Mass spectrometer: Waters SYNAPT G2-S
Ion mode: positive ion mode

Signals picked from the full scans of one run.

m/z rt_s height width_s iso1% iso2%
290.149 189 7.4e2 14 - -
281.089 189 6.4e2 7 - -
224.089 189 5.8e2 12 - -
326.195 189 5.8e2 9 - -
207.113 189 5.2e2 10 - -
551.628 189 5.0e2 49 - -
269.302 189 4.2e2 28 - -
402.407 189 3.9e2 30 - -
267.120 190 6.3e2 13 - -
311.168 190 5.8e2 11 - -
211.111 190 4.4e2 11 - -
234.132 190 4.2e2 7 - -
570.595 190 3.8e2 6 - -
263.138 191 1.4e3 30 - -
226.180 191 7.1e2 14 - -
139.122 191 5.0e2 13 - -
218.117 191 4.6e2 30 - -
779.147 191 4.5e2 11 72 -
307.042 191 3.9e2 10 - -
389.395 191 3.8e2 27 - -
245.112 192 1.6e3 12 20 -
305.302 192 1.3e3 22 - -
273.047 192 7.8e2 8 - -
265.115 192 6.8e2 12 - -
265.153 192 5.3e2 15 - -
190.044 192 5.3e2 10 - -
196.096 192 5.2e2 17 - -
297.087 192 4.9e2 11 - -
555.307 192 4.8e2 12 - -
423.161 192 4.8e2 13 - -
299.108 192 4.4e2 10 - -
258.278 192 3.9e2 9 - -
277.067 192 3.5e2 11 - -
210.110 193 1.4e3 13 - -
194.102 193 6.6e2 14 - -
281.147 193 6.5e2 12 - -
261.093 193 5.8e2 12 - -
705.128 193 4.9e2 10 36 -
837.236 193 4.7e2 25 - -
173.080 193 3.7e2 12 - -
315.083 193 3.4e2 10 - -
322.104 194 1.0e3 11 30 -
272.091 194 9.3e2 12 - -
173.164 194 9.2e2 8 - -
388.392 194 8.8e2 22 - -
611.177 194 7.3e2 7 - -
193.132 194 5.9e2 17 - -
156.138 194 5.0e2 6 - -
256.153 194 4.6e2 33 - -
166.072 194 4.2e2 8 - -
254.139 194 3.5e2 9 - -
237.123 196 1.5e3 25 21 -
116.070 196 1.1e3 36 - -
411.196 196 9.0e2 7 - -
439.172 196 6.3e2 10 - -
281.169 196 5.9e2 24 - -
299.158 196 4.7e2 10 - -
233.156 196 4.4e2 7 - -
516.539 196 4.3e2 29 - -
313.065 196 3.9e2 10 - -
528.511 196 3.9e2 34 - -
366.152 197 1.4e3 8 35 -
615.400 197 9.8e2 16 - -
433.110 197 8.0e2 17 - -
590.933 197 3.8e2 8 - -
187.123 197 3.6e2 20 - -
285.121 198 4.7e2 27 - -
190.122 198 4.5e2 7 - -
137.045 200 1.2e3 13 - -
329.151 200 7.4e2 12 - -
527.096 200 6.4e2 16 - -
175.147 200 5.2e2 9 - -
379.134 200 4.1e2 17 - -
150.062 201 4.1e2 20 - -
270.010 201 3.9e2 9 - -
258.079 201 3.8e2 33 - -
259.096 201 3.7e2 6 - -
319.133 202 9.2e2 20 - -
548.022 202 4.7e2 8 - -
280.137 202 4.6e2 6 - -
616.404 202 3.6e2 16 - -
167.081 203 3.9e2 19 - -
264.141 203 3.5e2 20 - -
264.052 204 1.0e3 28 24 -
281.079 204 9.1e2 20 - -
544.124 204 8.6e2 15 - -
807.169 204 7.5e2 15 50 -
568.946 204 5.2e2 21 - -
335.111 204 4.5e2 17 - -
121.101 204 4.3e2 6 - -
165.127 205 1.0e3 15 - -
423.196 205 7.5e2 15 - -
177.163 205 7.1e2 26 - -
152.106 205 6.5e2 26 - -
195.112 205 6.0e2 12 - -
154.072 205 6.0e2 16 - -
133.064 205 5.3e2 16 - -
812.128 205 4.9e2 7 - -
246.169 205 4.4e2 11 - -
790.143 205 4.4e2 17 - -
121.064 205 4.2e2 27 - -
209.128 205 3.9e2 33 - -
149.059 206 1.6e3 28 - -
210.111 206 9.8e2 17 - -
762.215 206 8.8e2 32 - -
257.111 206 7.1e2 9 - -
265.154 206 6.5e2 14 - -
147.043 206 5.6e2 23 - -
285.143 206 5.5e2 10 - -
198.112 206 5.1e2 14 - -
322.106 206 5.0e2 6 - -
236.055 206 4.1e2 20 - -
363.160 206 3.9e2 26 - -
828.099 206 3.8e2 23 - -
296.158 206 3.4e2 6 - -
590.936 207 6.6e2 15 - -
299.054 207 6.4e2 43 - -
182.117 207 5.9e2 19 - -
308.103 207 5.6e2 10 - -
240.122 207 5.5e2 12 - -
184.096 207 4.9e2 17 - -
167.117 207 4.4e2 28 - -
171.041 207 4.2e2 24 - -
177.102 207 4.0e2 17 - -
164.106 207 3.6e2 20 - -
182.190 208 9.0e2 49 - -
191.106 208 7.3e2 17 - -
244.117 208 6.0e2 17 - -
283.164 208 4.1e2 17 - -
220.060 208 3.8e2 14 - -
238.143 208 3.6e2 24 - -
383.110 209 1.3e3 11 31 -
267.141 209 8.3e2 12 - -
224.127 209 8.2e2 16 - -
229.154 209 6.9e2 22 - -
193.098 209 5.5e2 15 - -
154.122 209 4.6e2 17 - -
324.935 209 4.6e2 39 - -
441.110 209 4.3e2 9 - -
574.963 209 4.0e2 28 - -
182.067 210 1.5e3 20 - -
290.990 210 1.2e3 37 - -
284.974 210 9.2e2 17 - -
194.103 210 7.6e2 11 - -
388.393 210 6.6e2 14 - -
123.043 210 5.9e2 14 - -
268.164 210 5.8e2 16 - -
282.143 210 5.4e2 9 - -
457.087 210 5.1e2 13 - -
761.205 210 4.8e2 8 - -
269.148 210 4.7e2 20 - -
187.006 210 4.6e2 21 - -
419.131 210 4.3e2 13 - -
401.215 210 4.2e2 33 - -
225.123 210 3.9e2 15 - -
268.117 212 1.7e3 16 19 -
179.117 212 1.5e3 16 - -
162.054 212 1.1e3 24 - -
319.136 212 4.1e2 12 - -
136.075 212 4.0e2 11 - -
447.094 212 3.9e2 10 - -
266.160 212 3.7e2 15 - -
143.118 212 3.6e2 11 - -
266.150 213 6.9e2 21 - -
836.243 213 3.9e2 6 - -
209.153 213 3.7e2 45 - -
552.976 213 3.7e2 23 - -
216.123 214 4.4e2 18 - -
372.236 215 1.0e3 17 14 -
154.061 215 6.3e2 11 - -
305.159 215 6.3e2 15 - -
257.075 216 1.6e3 25 - -
174.148 216 1.1e3 22 - -
196.096 216 7.2e2 10 - -
283.111 216 6.9e2 43 - -
487.507 216 6.8e2 9 - -
190.054 216 5.0e2 8 - -
199.062 216 4.7e2 17 - -
553.290 218 7.5e2 14 34 -
273.047 218 5.6e2 23 - -
112.112 218 4.8e2 25 - -
226.107 218 4.3e2 5 - -
216.120 218 3.7e2 7 - -
263.102 218 3.6e2 20 - -
256.103 219 6.7e2 21 - -
244.097 219 5.9e2 11 - -
611.185 219 5.2e2 5 - -
688.199 219 4.3e2 28 - -
226.154 219 4.1e2 22 - -
223.107 220 7.8e2 9 - -
281.148 220 4.4e2 21 - -
253.154 221 1.3e3 13 22 -
181.102 221 8.2e2 24 - -
125.107 221 4.5e2 22 - -
160.122 222 1.6e3 28 - -
447.090 222 1.2e3 10 24 -
207.047 222 7.3e2 7 - -
271.059 223 1.2e3 11 - -
140.107 223 6.4e2 26 - -
148.112 223 4.2e2 15 - -
275.106 223 4.0e2 12 - -
308.963 223 3.9e2 11 - -
211.144 223 3.9e2 19 - -
297.143 224 6.3e2 12 - -
154.086 224 6.3e2 35 - -
158.416 224 3.7e2 8 - -
144.080 225 7.4e2 11 - -
138.102 226 8.3e2 7 - -
151.080 226 4.6e2 19 - -
285.075 228 1.5e3 25 24 -
461.105 228 9.4e2 12 - -
237.148 228 7.8e2 13 - -
275.110 228 4.9e2 18 - -
197.077 228 4.7e2 13 - -
267.058 229 8.5e2 18 - -
201.065 229 5.5e2 24 - -
114.091 230 5.2e2 16 - -
155.045 230 3.6e2 11 - -
203.081 230 3.6e2 12 - -
267.137 231 6.5e2 28 - -
178.049 231 5.9e2 29 - -
455.166 231 4.0e2 10 - -
120.080 232 9.4e2 31 - -
209.055 232 9.3e2 15 - -
191.045 232 5.8e2 14 - -
229.154 232 4.4e2 18 - -
687.203 232 4.3e2 11 - -
177.163 232 4.0e2 17 - -
382.148 232 3.9e2 11 - -
137.071 233 9.2e2 20 - -
121.065 233 4.4e2 12 - -
188.034 234 8.4e2 28 - -
257.079 234 7.7e2 7 - -
427.171 234 4.7e2 5 - -
147.091 234 4.2e2 15 - -
762.222 234 4.1e2 14 47 -
242.072 234 3.6e2 5 - -
160.039 235 1.0e3 17 - -
433.103 235 4.2e2 22 - -
315.227 237 1.0e3 9 26 -
188.070 237 6.3e2 17 - -
256.085 237 3.9e2 9 - -
323.193 238 1.1e3 5 - -
242.069 238 6.5e2 18 - -
297.178 238 3.5e2 6 - -
283.161 239 5.7e2 9 - -
463.991 239 3.7e2 14 - -
144.186 239 3.5e2 9 - -
309.177 240 1.3e3 6 22 -
156.042 240 1.2e3 11 - -
308.195 240 4.2e2 17 - -
186.076 240 3.9e2 18 - -
260.052 240 3.6e2 9 - -
244.079 241 8.3e2 17 - -
144.361 241 6.2e2 7 - -
469.048 241 4.4e2 13 - -
144.382 242 4.9e2 9 - -
144.166 242 3.9e2 8 - -
144.085 242 3.8e2 9 - -
162.022 244 5.0e2 22 - -
267.133 244 3.9e2 10 - -
238.092 245 4.7e2 12 - -
134.060 245 4.2e2 16 - -
188.072 245 4.0e2 9 - -
761.218 246 6.4e2 22 - -
144.437 246 4.6e2 6 - -
242.100 246 4.4e2 19 - -
144.381 246 4.3e2 13 - -
144.211 246 3.5e2 10 - -
102.055 247 1.1e3 25 - -
144.277 247 4.6e2 10 - -
163.969 247 4.0e2 8 - -
144.216 247 3.6e2 12 - -
144.294 248 4.8e2 8 - -
144.397 248 4.7e2 10 - -
262.183 248 3.6e2 9 - -
144.412 249 5.5e2 12 - -
144.348 249 5.3e2 7 - -
144.337 249 4.2e2 13 - -
144.370 250 6.4e2 12 - -
144.352 250 6.4e2 11 - -
144.420 250 4.7e2 17 - -
128.070 250 4.7e2 18 - -
144.375 251 5.9e2 13 - -
144.402 251 4.8e2 6 - -
144.322 251 4.7e2 9 - -
238.094 251 3.6e2 10 - -
144.342 251 3.5e2 16 - -
789.048 251 3.5e2 14 - -
152.056 252 7.3e2 17 - -
226.153 253 5.4e2 8 - -
452.152 253 4.8e2 13 - -
203.081 253 3.9e2 10 - -
279.133 254 1.5e3 16 19 -
241.085 254 9.5e2 8 - -
254.149 254 6.1e2 16 - -
240.107 254 5.4e2 6 - -
123.044 254 4.4e2 13 - -
452.157 254 4.1e2 9 - -
194.067 254 3.7e2 10 - -
185.128 254 3.6e2 16 - -
151.086 255 9.7e2 5 - -
162.055 255 9.0e2 11 - -
155.118 255 8.5e2 7 - -
217.117 255 6.6e2 7 - -
417.118 255 6.4e2 10 - -
206.100 255 5.3e2 13 - -
239.099 255 5.2e2 12 - -
111.055 255 5.2e2 18 - -
135.054 255 4.9e2 6 - -
179.049 255 4.8e2 7 - -
286.141 255 4.2e2 9 - -
539.021 255 4.2e2 15 - -
158.129 255 4.1e2 7 - -
527.046 255 4.0e2 6 - -
181.085 255 3.6e2 8 - -
202.106 256 1.2e3 8 - -
165.054 256 1.1e3 13 - -
129.102 256 9.3e2 4 - -
184.096 256 9.1e2 8 - -
125.071 256 8.8e2 6 - -
172.097 256 8.2e2 7 - -
175.108 256 7.9e2 6 - -
243.134 256 7.0e2 7 - -
231.134 256 6.8e2 8 - -
158.060 256 6.5e2 9 - -
178.086 256 6.5e2 9 - -
269.149 256 6.4e2 8 - -
245.150 256 6.3e2 11 - -
209.117 256 6.2e2 13 - -
775.071 256 6.1e2 11 - -
149.059 256 6.1e2 11 - -
265.119 256 6.1e2 13 - -
107.049 256 5.7e2 8 - -
157.098 256 5.7e2 6 - -
130.049 256 5.6e2 10 - -
118.065 256 5.5e2 16 - -
156.102 256 5.5e2 8 - -
130.086 256 5.1e2 16 - -
156.032 256 5.1e2 11 - -
414.004 256 5.1e2 11 - -
170.093 256 5.0e2 7 - -
273.074 256 4.9e2 10 - -
297.143 256 4.7e2 5 - -
149.096 256 4.6e2 9 - -
189.125 256 4.4e2 14 - -
153.138 256 4.3e2 11 - -
121.039 256 4.1e2 12 - -
139.050 257 1.7e3 7 - -
330.059 257 1.6e3 9 - -
226.143 257 1.3e3 14 - -
209.128 257 1.2e3 7 - -
181.060 257 1.1e3 15 - -
254.102 257 9.8e2 8 - -
124.076 257 9.1e2 9 - -
124.087 257 8.4e2 7 - -
213.123 257 8.2e2 6 - -
138.022 257 7.6e2 12 - -
111.091 257 7.3e2 3 - -
228.096 257 7.3e2 11 - -
199.107 257 7.3e2 7 - -
687.198 257 7.2e2 6 - -
833.246 257 7.0e2 13 - -
181.133 257 6.4e2 10 - -
132.065 257 6.3e2 18 - -
154.049 257 6.1e2 7 - -
197.128 257 6.1e2 9 - -
283.139 257 6.0e2 8 - -
166.097 257 5.9e2 13 - -
152.070 257 5.7e2 9 - -
146.060 257 5.6e2 13 - -
268.164 257 5.5e2 4 - -
144.065 257 5.4e2 21 - -
215.117 257 5.0e2 9 - -
192.101 257 4.5e2 10 - -
511.050 257 4.5e2 8 - -
261.144 257 4.4e2 6 - -
255.133 257 4.3e2 8 - -
350.122 257 4.2e2 8 - -
240.160 257 4.1e2 5 - -
290.123 257 4.1e2 16 - -
208.096 257 4.0e2 6 - -
267.135 257 4.0e2 10 - -
194.093 257 3.9e2 7 - -
322.091 257 3.8e2 8 - -
208.061 257 3.8e2 8 - -
435.129 257 3.4e2 9 - -
447.090 258 1.2e3 8 20 -
611.183 258 8.8e2 17 59 -
310.128 258 7.2e2 10 - -
433.111 258 6.2e2 9 - -
137.059 258 6.2e2 12 - -
287.159 258 5.6e2 8 - -
300.108 258 5.3e2 10 - -
417.113 258 5.1e2 10 - -
253.031 258 5.0e2 9 - -
558.125 258 5.0e2 9 - -
133.101 258 4.8e2 17 - -
158.081 258 4.7e2 9 - -
228.099 258 4.6e2 6 - -
